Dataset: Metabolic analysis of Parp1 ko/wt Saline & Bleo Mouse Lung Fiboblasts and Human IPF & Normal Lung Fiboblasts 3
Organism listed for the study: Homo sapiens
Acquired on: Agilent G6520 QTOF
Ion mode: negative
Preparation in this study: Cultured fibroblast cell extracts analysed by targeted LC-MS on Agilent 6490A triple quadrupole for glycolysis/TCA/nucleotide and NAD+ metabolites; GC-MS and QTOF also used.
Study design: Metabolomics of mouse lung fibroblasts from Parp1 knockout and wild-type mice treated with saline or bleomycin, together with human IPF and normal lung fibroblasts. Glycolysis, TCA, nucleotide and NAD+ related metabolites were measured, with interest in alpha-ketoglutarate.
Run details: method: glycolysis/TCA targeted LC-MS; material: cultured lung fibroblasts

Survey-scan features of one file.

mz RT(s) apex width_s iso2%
134.866 1171 7.3e3 92 -
402.009 1179 4.7e3 15 -
132.867 1181 7.1e3 131 -
172.830 1185 1.7e3 69 -
136.863 1186 2.8e3 122 -
170.832 1189 2.0e3 24 -
156.990 1195 1.9e3 130 -
440.949 1200 2.8e3 15 -
402.993 1202 1.3e4 16 -
426.020 1203 3.7e4 16 3
441.038 1203 5.1e3 17 -
537.908 1203 1.7e3 16 -
210.927 1204 2.2e3 44 -
463.976 1205 7.1e3 16 10
440.129 1207 2.8e3 19 -
170.832 1216 2.0e3 53 -
358.017 1229 4.1e3 15 -
368.998 1229 3.1e3 16 -
959.992 1230 2.4e3 9 -
780.027 1230 1.7e3 41 -
320.061 1232 2.3e4 15 3
302.051 1232 1.4e4 14 3
240.051 1233 3.7e3 16 -
450.875 1233 1.7e3 17 -
338.987 1236 4.2e4 16 3
376.943 1236 1.3e4 16 9
134.864 1236 2.6e3 28 -
360.970 1238 3.1e3 16 -
442.015 1253 9.8e3 16 -
247.040 1262 5.0e3 142 -
174.954 1279 1.8e3 131 -
519.930 1288 3.5e3 14 -
481.975 1289 1.1e4 15 -
286.910 1289 3.1e3 111 -
402.008 1291 2.5e3 19 -
249.036 1293 2.7e3 140 -
174.953 1294 2.3e3 76 -
330.915 1298 1.7e3 48 -
210.928 1303 3.9e3 103 -
520.915 1308 8.5e3 17 -
504.941 1308 2.0e3 18 -
482.959 1309 3.1e4 17 4
402.993 1309 8.1e3 17 -
558.871 1309 2.1e3 16 25
805.984 1311 1.2e5 4 -
880.020 1311 1.5e4 173 -
785.977 1311 6.2e3 7 -
691.973 1311 2.3e3 6 -
1176.236 1311 1.8e3 7 -
1042.040 1311 1.7e3 26 -
827.984 1311 1.7e3 17 -
306.075 1316 3.4e3 25 -
545.942 1318 2.5e3 19 -
543.942 1319 2.4e4 18 -
507.991 1319 3.8e3 17 -
158.925 1319 1.8e3 17 -
426.021 1320 1.7e4 18 -
565.932 1321 2.4e3 21 -
505.987 1322 1.0e5 18 -
527.967 1323 5.5e3 18 -
544.945 1323 3.6e3 18 -
194.905 1323 2.4e3 23 -
581.900 1324 3.5e3 20 -
427.023 1325 2.5e3 18 -
174.956 1326 2.0e3 13 -
286.912 1329 1.9e3 10 -
960.000 1339 2.4e3 5 -
785.977 1339 1.8e3 6 -
288.908 1348 1.8e3 39 -
174.956 1349 1.9e3 13 -
249.035 1356 1.7e3 50 -
286.911 1363 3.2e3 88 -
959.986 1369 1.7e3 15 -
559.936 1371 4.0e3 18 -
521.981 1373 1.7e4 18 -
442.015 1373 5.1e3 17 6
336.895 1374 1.7e3 13 -
605.996 1393 1.9e3 300 -
959.997 1394 3.9e3 5 -
785.979 1394 1.8e3 4 -
210.929 1407 4.2e3 285 -
286.910 1422 3.0e3 67 -
959.987 1432 1.7e3 30 -
249.037 1434 1.9e3 86 -
330.916 1459 2.6e3 193 -
959.997 1459 1.9e3 4 -
173.957 1463 2.8e3 319 -
959.991 1482 2.1e3 17 -
336.897 1485 2.5e3 175 -
312.907 1486 2.3e3 261 -
174.955 1488 2.6e3 98 -
258.920 1489 4.7e3 191 -
232.924 1495 6.6e3 300 -
249.036 1501 1.8e3 40 -
258.920 1521 4.6e3 84 -
217.002 1537 3.3e3 136 -
286.911 1542 3.0e3 141 -
174.953 1542 2.4e3 14 -
330.916 1562 2.3e3 67 -
288.908 1564 1.7e3 77 -
208.934 1568 8.6e3 288 -
959.988 1574 1.9e3 52 -
174.954 1578 2.4e3 21 -
336.897 1578 2.3e3 53 -
1062.017 1580 3.0e3 179 -
785.977 1584 5.6e3 5 -
174.955 1601 2.6e3 54 -
172.957 1607 2.3e4 401 -
154.946 1611 1.1e4 358 -
136.936 1612 2.9e3 319 -
959.994 1615 2.2e3 10 -
908.051 1616 2.0e3 1115 -
281.248 1625 1.7e3 21 -
235.180 1629 2.3e3 86 -
293.177 1631 1.7e3 47 -
311.168 1634 7.0e3 78 9
256.236 1634 4.2e3 115 -
241.216 1636 2.7e3 131 -
157.124 1652 1.8e3 7 -
258.920 1671 1.8e3 95 -
217.002 1691 3.9e3 124 -
785.977 1705 7.0e3 6 -
959.991 1705 2.8e3 8 -
959.979 1716 1.7e3 13 -
785.981 1718 3.1e3 5 -
581.956 1729 1.8e3 57 -
785.975 1729 1.7e3 10 -
235.179 1733 1.7e3 112 -
176.044 1749 2.0e3 428 -
232.924 1754 2.8e3 39 22
232.925 1763 2.2e3 7 -
232.924 1772 2.7e3 39 -
193.053 1773 2.0e3 220 -
258.920 1777 1.7e3 68 -
136.891 1780 1.8e3 128 -
232.924 1819 2.2e3 105 -
227.201 1820 1.7e3 200 -
261.056 1822 3.3e3 184 -
210.933 1828 1.7e3 9 -
805.984 1831 1.3e5 4 2
1040.037 1831 6.9e4 4 5
896.015 1831 9.3e3 4 -
605.995 1831 2.7e3 25 -
983.999 1831 2.4e3 13 -
1176.235 1831 2.2e3 6 -
941.005 1831 2.1e3 6 -
715.971 1831 1.9e3 4 -
171.137 1831 1.9e3 144 -
693.969 1831 1.8e3 6 -
253.218 1831 1.7e3 28 -
248.042 1849 1.7e3 42 -
193.053 1883 1.7e3 60 -
227.201 1930 1.7e3 93 -
261.055 1939 3.9e3 10 -
959.977 1939 2.8e3 156 -
210.931 1965 1.9e3 115 -
171.137 2001 2.0e3 154 -
248.042 2028 1.7e3 138 -
227.201 2055 1.7e3 42 -
256.238 2081 2.3e3 10 -
